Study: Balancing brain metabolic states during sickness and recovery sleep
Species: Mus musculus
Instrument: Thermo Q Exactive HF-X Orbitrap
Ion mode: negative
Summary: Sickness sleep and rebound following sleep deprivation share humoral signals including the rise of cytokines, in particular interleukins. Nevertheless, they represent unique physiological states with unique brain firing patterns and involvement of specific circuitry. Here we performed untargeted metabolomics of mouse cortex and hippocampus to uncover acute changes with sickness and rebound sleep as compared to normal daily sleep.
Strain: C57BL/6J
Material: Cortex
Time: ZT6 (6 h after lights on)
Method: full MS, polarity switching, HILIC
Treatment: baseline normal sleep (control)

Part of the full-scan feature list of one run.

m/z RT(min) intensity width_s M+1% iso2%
101.061 0.09 4.6e6 5 - -
93.034 0.13 4.0e6 6 - -
255.233 0.18 3.0e6 7 - -
121.029 0.20 4.6e6 17 - -
129.092 0.20 2.7e6 7 - -
96.970 0.20 1.6e6 9 - -
93.034 0.24 4.3e6 8 - -
143.108 0.26 3.8e6 14 - -
255.233 0.26 3.2e6 5 - -
129.092 0.26 2.7e6 5 - -
84.009 0.26 1.2e6 66 - -
123.022 0.26 5.1e5 10 - -
166.994 0.28 1.3e6 32 - -
105.056 0.28 4.5e5 18 - -
151.040 0.35 7.2e5 31 - -
129.092 0.37 2.7e6 7 - -
73.029 0.37 2.4e6 18 - -
121.029 0.39 4.6e6 11 - -
112.986 0.41 8.6e5 10 - -
121.029 0.43 4.5e6 5 - -
138.020 0.43 3.6e6 10 - -
115.040 0.43 9.6e5 13 - -
135.945 0.43 7.9e5 30 - -
106.041 0.49 4.3e6 5 - -
143.108 0.49 3.7e6 13 - -
132.057 0.49 3.8e5 5 - -
120.057 0.49 3.3e5 5 - -
123.022 0.51 4.9e5 14 - -
73.029 0.54 2.3e6 18 - -
93.035 0.56 4.3e6 23 - -
87.045 0.58 3.8e6 6 - -
138.020 0.60 3.7e6 18 - -
135.945 0.60 7.0e5 5 - -
143.108 0.62 3.7e6 18 - -
112.986 0.64 8.6e5 24 - -
151.040 0.64 6.7e5 11 - -
106.041 0.66 4.1e6 11 - -
89.024 0.66 1.3e6 23 - -
169.098 0.66 9.0e5 33 - -
91.030 0.66 4.7e5 7 - -
107.036 0.70 7.6e5 7 - -
132.057 0.70 4.9e5 7 - -
123.022 0.70 4.7e5 9 - -
93.035 0.72 4.2e6 21 - -
166.994 0.72 1.2e6 16 - -
151.040 0.81 6.6e5 9 - -
123.022 0.81 5.0e5 8 - -
107.036 0.83 7.9e5 5 - -
82.041 0.83 4.9e5 5 - -
163.062 0.83 4.2e5 9 - -
136.051 0.83 3.7e5 6 - -
121.052 0.83 3.4e5 6 - -
145.052 0.83 3.1e5 7 - -
148.052 0.83 3.0e5 9 - -
101.061 0.87 4.5e6 3 - -
73.029 0.87 2.2e6 8 - -
93.035 0.98 4.3e6 8 - -
87.045 1.04 3.9e6 22 - -
138.020 1.04 3.9e6 34 - -
166.994 1.04 1.3e6 9 - -
123.022 1.04 4.8e5 15 - -
129.092 1.06 2.7e6 17 - -
101.061 1.08 4.6e6 6 - -
151.040 1.08 7.2e5 11 - -
129.092 1.13 2.7e6 17 - -
107.036 1.13 5.8e5 5 - -
91.030 1.13 5.5e5 6 - -
132.057 1.13 5.2e5 6 - -
106.041 1.21 3.6e6 7 - -
109.041 1.21 1.0e6 7 - -
82.041 1.21 3.6e5 16 - -
136.051 1.21 3.4e5 11 - -
110.036 1.21 2.9e5 18 - -
865.504 1.23 7.5e5 7 52 -
769.504 1.23 4.9e5 7 39 -
107.036 1.23 4.3e5 6 - -
132.057 1.23 2.9e5 8 - -
87.045 1.25 4.0e6 25 - -
506.989 1.25 3.6e6 10 14 -
339.200 1.25 3.5e6 9 19 4
442.993 1.25 3.2e6 10 12 -
473.283 1.25 2.7e6 9 32 5
421.227 1.25 9.8e5 9 23 -
309.174 1.25 7.0e5 7 - -
669.297 1.25 5.2e5 8 34 -
673.482 1.25 3.6e5 8 - -
333.256 1.27 4.4e6 8 16 -
416.761 1.27 2.0e6 8 55 -
885.551 1.27 1.7e6 7 57 16
786.530 1.27 1.3e6 7 41 -
293.180 1.27 1.2e6 8 20 -
303.222 1.27 9.4e5 4 - -
883.535 1.27 8.8e5 7 45 -
412.983 1.27 8.0e5 11 - -
329.248 1.27 6.8e5 10 27 -
283.111 1.27 6.4e5 8 - -
810.530 1.27 6.2e5 7 52 -
362.237 1.27 5.4e5 9 - -
878.499 1.27 4.9e5 7 39 -
353.200 1.27 4.9e5 9 - -
832.515 1.27 3.9e5 8 - -
833.519 1.27 3.3e5 6 - -
882.530 1.27 3.0e5 8 - -
549.320 1.27 2.9e5 9 - -
305.248 1.29 1.9e6 9 26 -
546.320 1.29 1.1e6 10 26 -
309.280 1.29 1.0e6 9 22 -
788.546 1.29 9.6e5 7 42 -
857.520 1.29 8.6e5 7 53 -
515.291 1.29 8.3e5 8 28 -
555.273 1.29 7.7e5 8 42 -
307.264 1.29 5.4e5 11 - -
760.514 1.29 4.0e5 7 39 -
392.761 1.29 3.6e5 7 46 -
558.320 1.29 3.2e5 7 - -
75.809 1.30 1.4e6 9 - -
331.264 1.30 1.3e6 10 29 -
509.288 1.30 1.2e6 10 31 -
75.810 1.30 1.1e6 9 - -
301.217 1.30 5.2e5 8 - -
393.769 1.30 3.9e5 6 54 -
358.242 1.30 3.6e5 11 - -
70.313 1.30 3.3e5 11 - -
76.060 1.30 3.2e5 9 - -
279.233 1.32 3.2e6 9 16 10
253.217 1.32 2.6e6 9 20 23
241.217 1.32 1.4e6 13 - -
248.080 1.32 8.6e5 10 - -
447.134 1.32 8.3e5 16 20 -
267.233 1.32 6.0e5 10 - -
502.294 1.32 5.3e5 13 35 -
518.289 1.32 5.1e5 10 - -
530.325 1.32 4.8e5 9 30 -
583.360 1.32 4.6e5 10 - -
295.228 1.32 4.1e5 18 - -
288.120 1.32 3.8e5 9 - -
528.310 1.32 3.6e5 10 - -
311.223 1.32 3.2e5 10 - -
560.336 1.32 3.1e5 11 - -
367.159 1.32 3.0e5 8 - -
483.273 1.32 2.9e5 11 - -
227.202 1.34 4.7e6 11 15 -
790.540 1.34 3.4e6 8 42 -
746.514 1.34 3.0e6 8 49 -
277.181 1.34 1.9e6 11 18 -
774.546 1.34 1.6e6 7 38 16
772.530 1.34 1.4e6 7 42 -
750.546 1.34 8.7e5 8 50 -
722.514 1.34 8.1e5 7 50 -
293.175 1.34 7.7e5 8 21 -
414.213 1.34 5.4e5 8 - -
269.212 1.34 5.3e5 21 - -
271.228 1.34 5.2e5 16 - -
256.192 1.34 5.1e5 11 - -
319.227 1.34 3.7e5 15 - -
762.509 1.36 2.8e6 9 53 -
766.541 1.36 1.9e6 9 43 15
748.530 1.36 1.3e6 8 50 -
726.545 1.36 9.9e5 8 38 -
764.525 1.36 9.5e5 7 49 -
788.525 1.36 8.2e5 8 58 -
742.540 1.36 6.0e5 9 44 -
213.186 1.36 5.8e5 10 - -
700.529 1.36 5.0e5 10 63 -
284.187 1.36 4.5e5 8 - -
716.524 1.36 4.0e5 10 - -
309.170 1.36 3.7e5 8 - -
226.218 1.36 2.8e5 20 - -
165.041 1.38 2.4e6 10 - -
223.028 1.38 1.2e6 13 - -
239.060 1.38 1.2e6 12 - -
738.509 1.38 6.8e5 9 42 -
77.271 1.38 6.6e5 7 - -
269.139 1.38 5.5e5 11 - -
313.079 1.38 5.5e5 9 - -
635.291 1.38 5.0e5 8 - -
608.321 1.38 4.9e5 12 38 -
77.272 1.38 4.2e5 7 - -
77.479 1.38 3.2e5 9 - -
209.155 1.38 2.9e5 10 - -
313.238 1.38 2.8e5 13 - -
347.210 1.40 4.6e6 6 46 -
171.139 1.40 2.6e6 18 - -
711.424 1.40 2.4e6 9 38 13
297.126 1.40 1.4e6 10 - -
653.302 1.40 4.7e5 12 - -
433.332 1.40 4.1e5 17 - -
727.418 1.40 3.9e5 10 - -
70.817 1.42 4.5e6 3 - -
283.301 1.42 3.0e6 10 20 -
249.150 1.42 4.3e5 33 - -
286.202 1.42 4.0e5 10 - -
731.405 1.42 4.0e5 9 - -
340.330 1.42 2.9e5 16 - -
283.252 1.43 2.2e6 10 - -
255.225 1.43 7.1e5 13 - -
221.082 1.43 6.6e5 8 - -
282.270 1.43 6.0e5 7 - -
284.227 1.43 5.7e5 6 - -
213.150 1.43 3.7e5 10 - -
